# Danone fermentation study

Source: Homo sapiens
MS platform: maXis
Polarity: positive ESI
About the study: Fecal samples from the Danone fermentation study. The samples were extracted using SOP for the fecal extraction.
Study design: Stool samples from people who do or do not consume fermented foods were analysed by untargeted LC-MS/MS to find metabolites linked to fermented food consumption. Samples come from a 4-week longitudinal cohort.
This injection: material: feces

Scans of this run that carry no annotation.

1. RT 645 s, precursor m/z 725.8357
#Ion m/z  int
99.081  1
357.216  1
438.293  1
677.446  1
685.439  13
686.442  5
706.163  1
706.482  3
706.589  1
706.823  1
709.996  1
722.524  1
723.502  2
723.614  4
723.710  1
723.832  2
724.156  2
725.834  100

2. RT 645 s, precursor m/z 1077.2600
#Ion m/z  int
87.046  4
226.951  9
268.968  3
362.921  4
394.963  4
430.917  5
632.369  3
706.617  3
707.636  3
1047.761  5
1053.220  6
1053.736  7
1073.791  4
1074.249  5
1074.776  7
1074.999  3
1075.727  74
1077.252  100

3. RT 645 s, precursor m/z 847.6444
#Ion m/z  int
226.951  28
257.116  53
271.127  22
272.136  52
430.924  21
707.636  100
708.621  39
821.874  28
822.564  33
823.229  31
843.563  72
843.720  20
844.067  99
844.566  82
845.075  47
845.589  29
845.655  29
847.653  94

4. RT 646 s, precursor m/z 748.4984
#Ion m/z  int
226.954  13
261.147  9
351.216  17
709.380  9
724.822  31
725.153  35
725.502  91
725.832  100
726.162  54
726.506  49
726.852  15
727.136  10
727.510  10
744.604  9
745.500  12
745.571  25
745.625  28
746.588  20

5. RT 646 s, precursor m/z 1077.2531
#Ion m/z  int
226.950  8
362.937  4
430.913  4
498.906  3
635.878  2
706.642  3
886.638  2
1052.713  3
1053.235  2
1054.231  2
1073.249  2
1073.444  2
1073.751  5
1074.381  3
1074.710  3
1074.766  4
1075.726  44
1077.255  100

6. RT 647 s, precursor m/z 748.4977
#Ion m/z  int
226.954  17
351.221  11
615.578  8
706.152  9
724.821  15
725.147  17
725.502  85
725.836  100
726.174  84
726.511  25
726.844  9
744.839  27
745.172  14
745.527  11
745.602  35
746.531  8
746.618  18
748.504  8

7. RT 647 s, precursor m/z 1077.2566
#Ion m/z  int
158.962  4
226.950  8
430.915  4
597.396  2
706.633  2
806.923  2
846.206  2
977.010  2
1048.253  3
1053.711  3
1062.594  2
1070.342  2
1074.579  2
1074.704  3
1074.784  3
1075.657  3
1075.729  27
1077.253  100

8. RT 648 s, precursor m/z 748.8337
#Ion m/z  int
226.950  12
349.205  7
353.225  6
724.820  10
725.166  12
725.502  78
725.836  100
726.162  65
726.507  36
726.844  17
727.183  7
745.195  6
745.496  19
745.570  19
745.619  31
746.008  7
746.598  21
748.838  8

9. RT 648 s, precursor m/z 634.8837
#Ion m/z  int
90.979  14
158.963  22
223.128  13
226.952  100
239.128  6
282.281  6
283.262  11
284.261  6
311.292  9
362.927  58
430.918  38
498.924  6
619.531  6
631.413  8
631.569  10
632.390  12
632.441  6
632.541  13

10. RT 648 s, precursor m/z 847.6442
#Ion m/z  int
257.116  72
272.139  51
273.149  34
707.639  54
814.536  31
821.561  44
822.236  44
822.578  41
822.904  37
823.230  25
843.557  83
843.650  23
844.069  100
844.557  60
844.609  23
845.075  39
845.558  19
845.663  17

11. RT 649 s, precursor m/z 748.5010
#Ion m/z  int
200.956  6
226.948  6
709.376  5
724.812  18
725.156  15
725.366  6
725.500  100
725.834  77
726.172  50
726.505  53
726.831  13
744.506  6
744.781  6
744.916  6
745.578  26
746.580  19
746.661  5
748.496  7

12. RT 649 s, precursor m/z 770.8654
#Ion m/z  int
158.969  27
226.953  100
362.908  14
430.913  32
498.904  22
566.885  31
705.555  11
706.629  86
707.633  28
725.494  35
725.822  12
726.167  26
745.185  10
767.535  13
767.636  90
768.631  41
768.859  21
769.203  23

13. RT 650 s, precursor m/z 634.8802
#Ion m/z  int
158.965  40
223.134  11
226.951  100
227.956  7
239.123  19
278.254  7
282.278  6
283.273  9
311.294  6
362.926  47
363.938  8
430.919  41
431.918  8
498.898  6
631.384  8
632.414  10
632.555  9
632.597  11

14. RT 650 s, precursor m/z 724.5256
#Ion m/z  int
87.047  12
226.954  13
371.238  16
389.245  21
679.457  12
680.639  14
685.440  100
686.444  44
700.928  14
721.541  16
721.606  18
722.507  11
722.622  12
724.518  26

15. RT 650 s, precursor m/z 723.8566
#Ion m/z  int
186.129  14
215.147  14
267.184  12
438.288  13
447.289  9
496.342  15
685.436  100
686.438  45
720.485  10
720.601  21
720.870  16
721.477  13
721.510  16
721.606  19
723.861  18

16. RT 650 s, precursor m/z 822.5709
#Ion m/z  int
158.964  4
226.958  12
397.293  7
399.307  11
615.587  5
692.203  5
786.012  6
786.544  5
802.912  6
815.648  5
819.076  5
819.649  21
820.228  5
820.561  13
820.693  9
820.935  6
821.038  5
822.576  100

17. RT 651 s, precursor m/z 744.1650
#Ion m/z  int
150.130  8
226.952  12
270.983  9
335.213  8
676.624  18
724.810  12
725.164  9
725.503  90
725.836  100
726.166  62
726.506  31
740.544  7
741.498  14
741.595  21
742.518  14
742.596  13
742.651  7
744.158  37

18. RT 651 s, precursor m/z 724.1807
#Ion m/z  int
226.951  12
447.292  12
496.335  9
505.349  14
563.379  10
685.438  100
686.448  41
687.442  10
706.562  10
721.505  13
721.621  10
722.585  14

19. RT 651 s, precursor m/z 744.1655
#Ion m/z  int
150.130  12
158.965  11
226.954  8
676.622  10
677.625  8
725.141  9
725.499  88
725.834  100
726.171  62
726.236  8
726.496  42
726.837  13
740.613  9
741.601  10
741.651  8
742.498  9
742.584  11
744.168  65

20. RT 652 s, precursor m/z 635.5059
#Ion m/z  int
90.978  12
158.967  32
223.127  10
226.952  100
227.954  5
239.128  20
254.280  5
283.264  16
309.282  23
362.928  36
430.920  18
498.896  8
632.404  10
632.546  8
633.364  12
633.413  18
633.544  6
635.503  38

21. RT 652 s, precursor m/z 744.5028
#Ion m/z  int
226.953  9
349.204  6
540.894  6
676.618  7
725.162  5
725.501  100
725.841  91
726.022  5
726.174  52
726.509  25
726.835  7
740.601  6
741.177  6
741.503  13
741.572  14
742.503  8
742.637  7
744.507  89

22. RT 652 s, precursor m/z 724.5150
#Ion m/z  int
329.195  14
409.262  16
410.273  12
447.293  15
525.350  17
621.409  12
679.466  11
685.441  100
686.442  35
687.434  10
699.481  10
710.484  13
719.501  11
720.573  13
722.623  8
724.525  14

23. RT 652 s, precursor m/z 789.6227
#Ion m/z  int
90.977  10
158.964  18
211.098  11
226.952  26
362.931  9
515.889  10
533.378  8
768.513  10
769.190  9
785.520  30
785.619  12
786.020  47
786.536  36
786.610  13
786.648  16
787.038  27
787.620  10
789.625  100

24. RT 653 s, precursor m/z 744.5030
#Ion m/z  int
150.126  7
226.954  6
333.206  7
430.907  9
676.623  13
725.151  9
725.501  95
725.837  100
726.171  68
726.502  25
726.834  9
739.806  5
741.508  11
741.592  7
742.517  16
742.582  6
742.626  5
744.498  100

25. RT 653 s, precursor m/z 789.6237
#Ion m/z  int
158.967  11
226.952  21
447.916  8
651.875  11
726.172  8
735.167  12
756.503  10
785.352  8
785.527  27
785.632  9
786.023  34
786.541  43
786.628  17
787.029  31
787.528  9
787.630  12
787.685  11
789.625  100

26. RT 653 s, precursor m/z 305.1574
#Ion m/z  int
91.052  5
107.070  2
203.090  3
212.241  7
303.106  2
303.139  7
305.158  100

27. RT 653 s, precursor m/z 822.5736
#Ion m/z  int
226.954  33
329.242  6
397.292  14
399.308  14
445.272  5
583.890  6
616.482  6
725.491  7
786.517  6
803.232  7
806.563  6
818.644  11
819.598  10
819.657  8
820.565  22
820.652  7
821.068  12
822.576  100

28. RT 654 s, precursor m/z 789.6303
#Ion m/z  int
211.096  9
226.955  10
243.942  7
430.921  5
579.534  5
726.184  10
745.186  8
757.000  6
769.518  7
785.512  26
786.020  36
786.519  22
786.618  9
787.039  10
787.534  11
787.577  6
787.627  8
789.628  100

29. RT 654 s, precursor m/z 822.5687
#Ion m/z  int
101.072  9
158.965  8
226.949  7
329.250  4
397.293  6
399.310  12
785.532  5
799.682  4
816.982  4
817.212  5
818.652  5
819.584  4
819.638  6
819.666  9
820.615  7
820.648  5
820.713  7
822.572  100

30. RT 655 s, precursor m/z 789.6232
#Ion m/z  int
124.089  7
226.952  29
430.912  6
505.366  6
725.541  7
745.158  5
747.496  10
756.503  8
764.190  6
785.515  14
785.698  5
786.025  27
786.533  25
787.060  13
787.529  10
787.584  9
788.052  6
789.625  100
